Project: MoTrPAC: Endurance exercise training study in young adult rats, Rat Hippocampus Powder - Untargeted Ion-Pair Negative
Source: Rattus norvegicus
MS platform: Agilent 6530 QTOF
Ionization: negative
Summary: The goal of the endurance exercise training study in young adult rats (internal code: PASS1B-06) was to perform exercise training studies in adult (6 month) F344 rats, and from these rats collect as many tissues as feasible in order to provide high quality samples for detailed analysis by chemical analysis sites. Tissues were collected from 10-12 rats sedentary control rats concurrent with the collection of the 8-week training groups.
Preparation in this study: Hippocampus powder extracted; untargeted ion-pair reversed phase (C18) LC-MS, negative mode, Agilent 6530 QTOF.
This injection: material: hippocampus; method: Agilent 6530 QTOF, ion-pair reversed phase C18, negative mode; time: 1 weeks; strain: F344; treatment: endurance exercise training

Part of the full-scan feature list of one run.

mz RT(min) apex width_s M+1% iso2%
995.049 7.00 1.7e3 8 - -
889.076 7.00 1.5e3 11 - -
1143.042 7.00 1.5e3 7 - -
1135.046 7.00 1.4e3 9 - -
1165.025 7.00 1.3e3 9 - -
1034.999 7.00 1.2e3 6 - -
807.062 7.00 1.2e3 13 - -
939.027 7.00 1.1e3 5 - -
624.910 7.00 1.1e3 9 - -
730.876 7.00 1.1e3 9 - -
791.989 7.00 1.1e3 6 - -
880.013 7.00 1.1e3 10 - -
558.077 7.02 3.4e3 8 38 -
589.993 7.02 3.4e3 10 - -
791.098 7.02 2.2e3 10 - -
178.885 7.02 2.1e3 7 - -
222.978 7.02 1.9e3 14 - -
692.056 7.02 1.7e3 10 69 -
96.970 7.02 1.7e3 18 - -
933.937 7.02 1.4e3 6 - -
953.979 7.02 1.4e3 7 - -
364.919 7.02 1.3e3 7 - -
723.967 7.02 1.2e3 11 - -
841.974 7.02 1.2e3 9 - -
798.020 7.02 1.1e3 7 - -
693.983 7.02 1.1e3 10 - -
783.997 7.02 1.0e3 8 - -
1113.062 7.02 1.0e3 10 - -
1037.070 7.04 1.9e3 9 - -
596.009 7.04 1.9e3 9 - -
939.997 7.04 1.2e3 8 - -
821.948 7.04 1.2e3 5 - -
341.006 7.04 1.2e3 17 - -
580.061 7.04 1.1e3 5 - -
410.062 7.04 1.1e3 9 - -
550.112 7.05 3.1e3 6 - -
490.935 7.05 1.5e3 4 - -
572.092 7.05 1.4e3 5 - -
512.911 7.07 1.4e3 8 - -
1037.929 7.07 1.3e3 33 - -
